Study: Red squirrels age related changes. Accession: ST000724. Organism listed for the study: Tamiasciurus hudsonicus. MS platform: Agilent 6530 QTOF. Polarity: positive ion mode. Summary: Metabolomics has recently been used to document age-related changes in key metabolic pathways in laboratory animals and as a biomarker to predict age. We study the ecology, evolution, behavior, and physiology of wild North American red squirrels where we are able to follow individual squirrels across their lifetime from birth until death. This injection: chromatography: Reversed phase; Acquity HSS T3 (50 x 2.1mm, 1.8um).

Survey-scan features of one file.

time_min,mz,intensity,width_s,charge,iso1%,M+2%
22.89,519.401,3.0e4,4,1,38,-
22.89,447.347,2.7e4,10,1,32,-
22.89,408.309,1.4e5,3,1,23,4
22.89,395.221,7.2e4,5,1,23,40
22.89,535.397,6.1e4,3,1,36,-
22.89,635.483,3.1e4,6,1,45,-
22.90,491.372,5.8e5,4,1,30,6
22.93,125.986,4.1e4,4,-,-,-
22.93,143.959,3.1e4,3,-,-,-
22.94,597.451,4.8e4,5,1,38,-
22.95,615.462,4.0e5,6,1,39,-
22.95,421.249,7.1e4,3,1,22,-
22.95,631.449,2.7e4,10,-,-,-
22.96,321.211,6.0e4,5,1,21,-
22.96,489.356,5.7e4,3,1,35,-
22.96,364.208,4.0e4,4,1,32,9
22.96,283.263,2.9e4,3,1,21,-
22.96,310.311,2.5e4,3,-,-,-
22.97,381.298,1.8e5,3,1,24,-
22.97,471.349,1.1e5,5,1,33,27
22.97,515.376,1.0e5,4,1,32,-
22.97,879.742,6.3e4,12,1,60,24
22.97,543.404,6.1e4,9,1,35,-
22.97,603.462,5.1e4,4,1,39,18
22.97,577.482,4.7e4,5,1,38,-
22.97,377.270,4.2e4,2,-,-,-
22.97,545.418,3.5e4,5,-,-,-
22.97,671.575,2.9e4,11,1,52,-
22.97,317.249,2.6e4,3,1,24,-
22.97,467.207,2.4e4,4,1,24,-
22.98,399.253,2.5e5,3,1,25,4
22.98,591.461,9.5e4,6,1,37,-
22.98,380.211,7.4e4,5,1,23,40
22.98,587.430,3.4e4,4,1,40,-
22.98,552.405,3.4e4,3,1,36,-
22.98,828.538,2.7e4,3,1,53,-
22.99,574.389,5.0e4,2,-,-,-
22.99,637.494,4.4e4,2,-,-,-
22.99,465.392,3.7e4,3,1,40,-
22.99,497.362,2.6e4,8,1,36,-
23.00,517.388,1.0e5,7,-,-,-
23.01,593.476,4.1e4,11,-,-,-
23.04,125.986,5.6e4,7,-,-,-
23.04,143.959,4.0e4,7,-,-,-
23.04,184.985,3.4e4,7,-,-,-
23.06,449.362,3.6e4,3,1,30,-
23.07,633.454,2.6e4,5,-,-,-
23.08,617.477,6.9e5,5,1,39,17
23.08,595.492,6.3e4,5,1,39,-
23.08,577.484,5.3e4,4,1,40,17
23.10,410.260,3.5e4,2,2,57,-
23.10,493.211,2.5e4,2,1,32,47
23.12,605.899,1.8e5,5,-,-,-
23.12,615.883,6.3e4,5,1,20,-
23.12,805.931,2.9e4,4,-,-,-
23.13,803.546,5.9e6,6,1,56,18
23.13,279.163,2.6e5,4,1,17,-
23.13,261.152,8.1e4,5,1,18,-
23.13,429.244,4.1e4,4,1,27,14
23.13,464.376,2.7e4,8,1,32,8
23.13,518.237,2.5e4,11,1,42,15
23.14,391.289,4.7e6,5,1,29,5
23.14,149.028,5.5e5,2,1,8,1
23.14,113.137,2.6e5,2,1,8,-
23.14,71.089,1.1e5,4,1,6,-
23.14,436.345,9.1e4,8,1,28,5
23.14,167.039,8.7e4,2,1,9,-
23.14,74.099,4.7e4,6,1,5,-
23.14,57.074,3.8e4,4,1,6,-
23.15,614.383,1.5e5,5,2,80,-
23.15,798.564,3.1e4,5,1,47,24
23.16,605.397,2.2e5,5,1,37,5
23.16,606.901,2.4e4,6,2,43,-
23.18,319.264,1.4e5,3,1,22,3
23.19,410.258,3.5e4,3,2,55,-
23.19,419.245,2.5e4,3,2,51,-
23.20,281.248,3.4e4,5,1,20,-
23.21,413.268,2.0e6,7,1,27,4
23.21,295.264,1.1e5,3,1,23,-
23.23,619.493,2.3e5,5,1,37,9
23.23,617.476,9.0e4,4,1,38,-
23.24,812.543,6.9e4,3,1,47,19
23.24,597.453,5.3e4,5,1,41,-
23.24,790.561,3.3e4,4,1,46,16
23.24,323.226,2.7e4,4,1,20,-
23.24,545.420,2.7e4,5,1,39,-
23.24,423.254,5.2e4,4,1,26,39
23.24,818.546,3.2e4,3,1,46,-
23.25,427.282,2.5e4,3,1,25,-
23.26,796.549,3.5e5,4,1,48,-
23.27,774.567,3.7e5,3,1,47,13
23.27,756.555,6.9e4,3,1,44,14
23.27,406.758,3.1e4,4,2,61,-
23.30,338.343,1.8e5,3,1,24,3
23.30,360.325,9.3e4,3,1,24,-
23.30,583.257,3.7e4,4,1,50,-
23.31,844.549,7.9e4,5,1,51,-
23.31,647.513,2.6e4,4,1,43,-
23.32,780.554,2.5e4,10,1,52,-
23.33,822.565,1.5e5,6,1,47,-
